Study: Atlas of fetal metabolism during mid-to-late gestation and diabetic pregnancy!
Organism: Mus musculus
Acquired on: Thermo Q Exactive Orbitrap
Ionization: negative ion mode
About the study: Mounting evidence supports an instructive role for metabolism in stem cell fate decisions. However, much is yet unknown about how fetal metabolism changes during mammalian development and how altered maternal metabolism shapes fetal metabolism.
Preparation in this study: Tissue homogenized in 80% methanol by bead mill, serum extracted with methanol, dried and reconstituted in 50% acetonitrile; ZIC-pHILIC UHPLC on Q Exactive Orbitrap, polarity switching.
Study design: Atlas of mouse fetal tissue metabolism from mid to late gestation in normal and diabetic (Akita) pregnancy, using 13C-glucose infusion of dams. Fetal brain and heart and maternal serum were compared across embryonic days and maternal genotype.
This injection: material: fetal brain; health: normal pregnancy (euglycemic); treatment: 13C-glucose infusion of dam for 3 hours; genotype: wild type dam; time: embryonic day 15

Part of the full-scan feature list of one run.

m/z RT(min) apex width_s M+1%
427.123 7.88 1.0e6 15 13
152.010 7.88 7.7e5 21 -
330.114 7.88 7.2e5 18 -
331.117 7.88 6.8e5 18 37
129.037 7.88 6.7e5 24 -
280.035 7.88 6.7e5 15 -
134.035 7.88 4.6e5 12 -
365.123 7.88 4.2e5 15 13
168.042 7.88 4.2e5 24 -
146.038 7.88 3.9e5 18 -
146.090 7.88 3.9e5 21 -
168.027 7.88 2.7e5 27 -
146.050 7.88 2.7e5 18 -
228.063 7.88 2.6e5 21 -
130.049 7.94 1.9e6 12 -
225.063 7.94 6.3e5 21 8
174.030 7.94 5.7e5 22 -
110.984 7.94 5.1e5 21 -
200.068 7.94 4.7e5 21 -
146.051 7.94 2.7e5 21 -
114.018 7.99 7.6e5 28 8
135.039 7.99 4.6e5 13 8
74.023 7.99 2.8e5 22 -
174.099 8.04 8.9e5 31 9
174.033 8.04 8.7e5 15 -
88.039 8.04 5.0e5 22 -
175.036 8.04 4.4e5 25 -
174.070 8.04 3.1e5 22 -
174.062 8.04 2.7e5 37 21
174.039 8.10 1.2e8 28 8
134.035 8.10 1.6e6 22 -
160.060 8.10 8.4e5 22 7
177.050 8.10 5.5e5 25 -
131.081 8.10 5.3e5 22 7
156.029 8.10 4.3e5 28 -
357.106 8.10 2.7e5 22 14
334.124 8.10 2.4e5 22 -
132.029 8.15 1.1e7 25 -
133.032 8.15 2.5e6 25 -
174.065 8.15 6.8e5 19 8
349.087 8.15 5.4e5 19 14
174.046 8.15 5.3e5 25 -
174.012 8.15 3.4e5 25 -
134.046 8.20 7.2e5 25 -
300.048 8.20 5.3e5 22 12
129.018 8.25 2.6e6 15 -
94.979 8.25 2.0e6 65 -
366.066 8.25 7.1e5 19 15
384.077 8.25 4.5e5 19 15
304.043 8.25 2.8e5 15 -
173.981 8.25 2.7e5 15 -
171.005 8.30 8.2e6 19 12
487.098 8.30 2.3e6 19 16
174.016 8.30 1.6e6 22 -
346.053 8.30 1.2e6 19 20
349.063 8.30 2.8e5 15 -
280.103 8.30 2.6e5 22 10
191.018 8.35 7.4e6 31 7
209.029 8.35 3.3e6 28 5
343.019 8.35 4.0e5 16 25
87.007 8.35 3.3e5 34 -
78.957 8.35 3.0e5 13 -
429.056 8.35 2.9e5 19 10
363.032 8.41 1.6e6 16 18
381.043 8.41 1.2e6 19 19
401.056 8.41 1.1e6 19 15
419.067 8.41 7.7e5 19 16
366.042 8.41 3.3e5 19 -
150.993 8.41 2.9e5 25 -
323.027 8.46 3.7e6 19 12
515.053 8.46 3.0e5 16 21
606.072 8.51 9.7e6 16 24
147.028 8.51 6.4e6 28 9
210.027 8.51 2.9e6 19 4
302.533 8.51 1.4e6 22 26
298.023 8.51 4.1e5 22 10
612.092 8.51 3.5e5 16 25
316.033 8.51 3.4e5 19 8
120.028 8.51 3.0e5 13 17
613.138 8.51 2.4e5 19 30
192.017 8.51 2.4e5 16 -
426.021 8.56 1.5e7 22 13
140.010 8.56 1.2e7 9 -
117.018 8.56 6.4e6 22 -
118.021 8.56 2.1e6 16 -
119.025 8.56 1.5e6 16 -
466.000 8.56 3.1e5 22 23
112.039 8.61 7.6e5 28 14
190.017 8.61 6.2e5 25 -
140.010 8.67 4.9e7 9 2
243.027 8.67 2.6e5 22 9
281.030 8.72 5.6e6 16 4
78.958 8.72 2.6e6 19 -
239.033 8.72 1.1e6 19 7
140.028 8.72 4.9e5 16 -
422.049 8.72 4.1e5 16 9
140.055 8.72 4.1e5 19 -
139.967 8.72 3.9e5 19 -
139.991 8.72 3.9e5 16 -
140.005 8.72 3.8e5 16 -
704.086 8.72 2.7e5 13 -
161.992 8.72 2.5e5 22 -
140.016 8.72 2.4e5 22 -
145.013 8.77 1.5e6 16 -
147.019 8.77 4.7e5 16 -
146.016 8.77 4.3e5 16 -
140.029 8.77 4.2e5 22 -
101.023 8.77 3.9e5 19 -
303.012 8.77 2.7e5 19 -
347.039 8.82 3.9e5 19 17
193.034 8.82 3.2e5 22 8
266.087 8.82 2.9e5 16 -
221.059 8.82 2.9e5 19 -
333.058 8.88 1.5e6 16 10
237.988 8.93 2.6e6 19 3
322.043 8.93 6.0e5 19 10
335.964 8.93 4.0e5 15 -
133.013 8.98 2.1e7 9 -
115.002 8.98 1.4e6 9 -
140.916 8.98 3.6e5 19 -
307.006 8.98 3.4e5 25 -
288.996 8.98 3.1e5 22 -
387.116 8.98 2.8e5 19 13
96.943 8.98 2.8e5 12 -
320.074 8.98 2.4e5 25 -
96.968 9.03 2.1e7 22 0
132.995 9.03 4.0e5 12 -
117.009 9.03 3.5e5 9 -
238.893 9.03 3.1e5 19 -
220.883 9.03 2.6e5 19 -
194.945 9.08 3.5e7 19 0
179.055 9.08 3.1e7 19 7
292.923 9.08 1.1e7 19 1
176.935 9.08 8.7e6 19 -
277.032 9.08 6.9e6 19 6
445.051 9.08 2.8e6 19 12
254.912 9.08 2.3e6 22 -
356.998 9.08 1.6e6 19 17
334.878 9.08 9.7e5 19 5
390.899 9.08 8.5e5 19 -
174.946 9.08 7.6e5 28 -
285.018 9.08 7.4e5 16 9
161.044 9.08 5.5e5 19 7
230.990 9.08 4.3e5 22 -
132.973 9.08 4.2e5 13 -
236.902 9.08 3.9e5 19 -
222.061 9.08 3.9e5 19 -
133.007 9.08 3.2e5 9 16
352.889 9.08 3.2e5 19 -
71.012 9.08 2.6e5 22 -
512.821 9.08 2.5e5 19 -
96.958 9.08 2.4e5 19 -
133.013 9.13 5.7e7 16 -
134.016 9.13 2.0e7 19 -
135.019 9.13 1.3e7 19 2
135.028 9.13 6.1e6 41 -
136.023 9.13 4.2e6 19 13
115.002 9.13 3.9e6 16 -
259.022 9.13 2.1e6 22 14
321.062 9.13 1.6e6 16 -
116.005 9.13 9.8e5 19 -
322.065 9.13 6.5e5 16 -
117.009 9.13 6.4e5 13 -
275.021 9.13 5.0e5 16 -
314.904 9.13 4.4e5 25 -
320.066 9.13 4.0e5 16 -
323.069 9.13 3.7e5 16 -
276.024 9.13 3.6e5 13 -
412.881 9.13 3.5e5 25 -
216.927 9.13 3.2e5 32 -
238.976 9.13 3.0e5 16 -
367.104 9.13 2.8e5 16 -
359.118 9.13 2.8e5 16 -
84.008 9.13 2.8e5 621 -
299.014 9.13 2.4e5 28 -
289.032 9.19 1.2e6 16 31
168.989 9.19 9.2e5 16 12
395.062 9.19 8.5e5 25 13
387.009 9.19 6.9e5 13 30
133.053 9.19 4.8e5 16 -
189.050 9.19 4.4e5 19 9
266.967 9.19 3.4e5 13 -
133.018 9.19 2.8e5 22 -
171.999 9.19 2.7e5 16 -
349.020 9.24 2.5e5 19 32
135.028 9.30 9.3e6 35 4
207.013 9.30 7.4e6 29 6
314.018 9.30 6.0e6 22 8
411.994 9.30 4.5e5 19 9
304.990 9.30 4.0e5 29 6
377.011 9.30 3.0e5 16 19
423.021 9.35 4.5e5 13 14
415.035 9.35 3.0e5 19 16
565.046 9.40 3.2e6 19 41
567.052 9.40 9.8e5 19 -
568.056 9.40 9.3e5 19 47
571.066 9.40 6.0e5 19 15
152.985 9.40 4.1e5 22 -
282.019 9.40 3.0e5 16 35
195.991 9.45 9.5e6 22 4
404.013 9.45 4.5e6 19 11
124.006 9.45 2.4e6 22 2
152.001 9.45 1.5e6 22 3
78.958 9.45 5.4e5 10 -
425.079 9.45 4.3e5 19 17
293.968 9.45 3.2e5 22 -
94.979 9.51 1.7e6 118 -
505.986 9.56 9.1e6 19 14
362.050 9.56 1.5e6 19 12
426.021 9.56 9.8e5 25 -
241.011 9.56 4.7e5 19 7
500.970 9.56 2.8e5 19 14
603.963 9.56 2.5e5 22 12
402.994 9.61 4.4e6 19 12
527.955 9.61 2.3e6 22 27
263.475 9.61 1.6e6 22 23
259.022 9.67 3.5e6 19 13
241.059 9.67 1.5e6 32 6
356.998 9.67 3.6e5 19 14
265.042 9.67 3.6e5 16 -
500.081 9.77 4.7e5 13 21
563.111 9.82 3.2e5 16 26
401.059 9.88 5.3e6 19 13
151.037 9.88 1.5e6 13 13
461.026 9.88 3.4e5 19 17
511.103 9.88 2.7e5 16 23
303.082 9.93 1.7e7 23 13
285.072 9.93 2.4e6 23 13
607.172 9.93 1.7e6 19 27
402.009 9.93 5.7e5 19 8
130.031 9.93 4.8e5 16 -
489.075 9.93 4.7e5 16 23
325.064 9.93 4.1e5 16 11
184.984 9.93 2.7e5 35 12
146.044 9.99 4.4e5 19 6
190.034 9.99 3.9e5 16 7
289.067 10.09 5.8e5 16 12
611.142 10.15 1.2e7 16 27
305.068 10.15 3.1e6 16 26
633.125 10.15 5.9e5 23 26
236.022 10.15 4.3e5 19 9
709.118 10.15 3.4e5 23 26
88.987 10.20 1.3e6 13 2
535.082 10.26 3.5e5 20 40
96.959 10.31 9.9e5 10 -
261.072 10.36 7.2e5 17 11
252.914 10.43 2.6e5 17 -
216.908 10.43 2.6e5 17 -
138.969 10.43 2.5e5 17 -
194.926 10.48 1.7e6 14 -
270.925 10.48 6.9e5 17 -
174.936 10.48 5.9e5 17 -
194.936 10.48 2.7e5 17 -
98.954 10.48 2.7e5 17 -
118.941 10.48 2.4e5 17 -
96.959 10.54 4.9e6 17 -
482.960 10.65 1.6e6 24 11
442.016 10.65 9.8e5 24 13
173.008 10.65 7.8e5 21 -
504.928 10.65 4.7e5 24 23
251.961 10.65 3.5e5 24 23
174.011 10.65 2.8e5 21 -
175.015 10.65 2.7e5 21 -
191.018 10.71 1.6e7 27 -
193.025 10.71 6.2e6 27 -
192.022 10.71 5.9e6 27 -
194.028 10.71 2.1e6 27 -
195.032 10.71 7.5e5 27 22
111.007 10.71 4.2e5 27 -
166.053 10.82 9.8e5 54 -
338.988 10.88 3.9e5 31 17
304.078 11.05 5.3e5 21 10
94.979 11.11 1.7e6 46 -
462.065 11.11 2.9e5 21 46
240.870 11.34 2.8e5 25 -
579.025 11.52 2.4e5 18 28
129.018 11.58 4.3e5 21 6
173.008 11.58 2.5e5 21 -
195.905 11.99 4.4e5 45 8
194.905 12.04 2.9e6 45 -
116.927 12.04 2.9e6 45 -
100.984 12.04 4.2e5 205 -
272.883 12.04 4.2e5 45 -
117.927 12.04 3.1e5 42 7
172.957 12.22 9.9e5 80 -
94.979 12.28 1.8e6 51 -
319.062 12.28 2.5e5 14 -
145.097 12.33 1.6e6 23 6
191.018 12.44 1.1e6 33 -
192.022 12.44 4.0e5 30 -
193.025 12.44 3.9e5 30 -
320.061 12.49 6.0e7 23 12
302.051 12.49 1.2e7 23 12
159.526 12.49 4.4e6 16 12
641.130 12.49 2.5e6 16 28
240.050 12.49 1.2e6 23 11
663.113 12.49 9.3e5 20 27
419.986 12.49 8.7e5 20 20
216.050 12.49 7.8e5 16 9
128.526 12.49 3.6e5 20 -
146.044 12.49 3.2e5 20 -
424.035 12.49 3.1e5 23 16
418.038 12.49 3.0e5 23 14
111.007 12.49 2.9e5 23 10
110.023 12.49 2.8e5 20 -
320.213 12.54 2.8e5 23 13
320.077 12.54 2.4e5 23 -
342.043 12.60 1.3e6 33 13
364.025 12.66 2.9e5 33 13
194.905 12.83 1.3e6 75 -
94.979 12.94 1.8e6 20 -
173.103 12.99 3.4e6 27 8
195.085 12.99 4.8e5 27 8
172.957 13.05 1.4e6 209 -
187.119 13.56 3.6e5 28 8
238.891 13.91 7.7e5 28 -
318.857 14.26 5.5e5 25 -
94.992 14.32 3.3e5 90 -
94.992 15.79 5.0e5 88 -
94.992 16.19 5.5e5 31 -
250.947 16.54 2.7e5 221 -
172.969 16.54 2.4e5 234 -
94.979 16.77 1.5e6 21 -
94.992 16.77 5.9e5 45 -
100.984 16.94 4.6e5 280 -
94.992 17.47 6.1e5 38 -
94.979 17.76 1.5e6 17 -
100.984 18.04 5.8e6 14 -
347.885 18.21 8.1e5 24 5
367.881 18.21 7.6e5 24 5
440.859 18.21 4.8e5 27 6
506.830 18.21 4.1e5 27 8
400.867 18.26 1.8e6 31 5
334.895 18.26 1.1e6 34 4
612.794 18.26 5.7e5 24 8
824.723 18.26 3.9e5 24 12
718.759 18.26 2.7e5 24 12
100.984 18.33 1.2e7 24 1
122.966 18.33 7.5e6 24 1
188.938 18.33 4.1e6 24 2
184.966 18.33 2.6e6 27 2
166.956 18.33 2.6e6 27 2
228.931 18.33 2.5e6 27 2
140.977 18.33 2.3e6 27 1
144.974 18.33 2.3e6 34 2
294.903 18.33 1.4e6 34 4
206.949 18.33 1.4e6 27 3
162.959 18.33 1.2e6 27 -
312.913 18.33 4.4e5 34 4
80.010 18.33 2.9e5 31 -
171.959 18.33 2.9e5 24 -
75.007 18.33 2.7e5 232 -
272.921 18.33 2.6e5 31 -
116.958 18.38 5.8e5 10 -
408.854 18.44 2.7e5 18 -
160.948 18.50 9.7e5 10 -
416.841 18.50 5.8e5 17 -
310.877 18.50 5.4e5 14 -
350.869 18.50 3.7e5 17 -
204.912 18.56 2.0e6 24 2
244.905 18.56 7.2e5 17 -
432.814 18.56 3.3e5 14 -
366.843 18.56 2.4e5 14 -
72.968 18.61 2.4e6 10 -
94.979 18.61 1.7e6 107 -
154.914 18.61 7.8e5 17 -
326.850 18.61 3.3e5 17 -
260.879 18.67 6.0e5 31 -
156.951 18.67 5.5e5 42 -
74.966 18.67 4.2e5 14 -
342.824 18.67 3.1e5 31 -
138.940 18.73 3.8e6 35 1
182.930 18.73 2.4e6 38 2
200.941 18.73 9.4e5 38 -
116.958 18.84 3.1e7 17 1
220.886 18.84 4.1e6 31 2
276.853 18.84 1.1e6 31 2
358.798 18.84 5.3e5 31 4
420.799 18.84 3.5e5 31 -
128.995 18.84 3.3e5 239 -
282.887 18.84 3.0e5 31 -
160.948 18.90 1.2e7 35 2
198.904 18.90 9.7e6 28 2
236.860 18.90 9.0e6 25 2
72.968 18.90 7.9e6 31 -
154.914 18.90 6.9e6 28 1
139.974 18.90 2.5e6 35 -
95.984 18.90 2.2e6 35 -
336.816 18.90 2.0e6 25 4
216.915 18.90 1.9e6 28 2
298.861 18.90 1.5e6 25 4
260.905 18.90 1.3e6 28 4
292.827 18.90 1.0e6 25 3
320.842 18.90 8.0e5 31 3
254.871 18.90 7.6e5 25 -
436.772 18.90 7.0e5 25 5
172.925 18.90 6.2e5 28 -
74.966 18.90 5.8e5 24 -
374.772 18.90 5.0e5 25 -
398.816 18.90 4.2e5 25 -
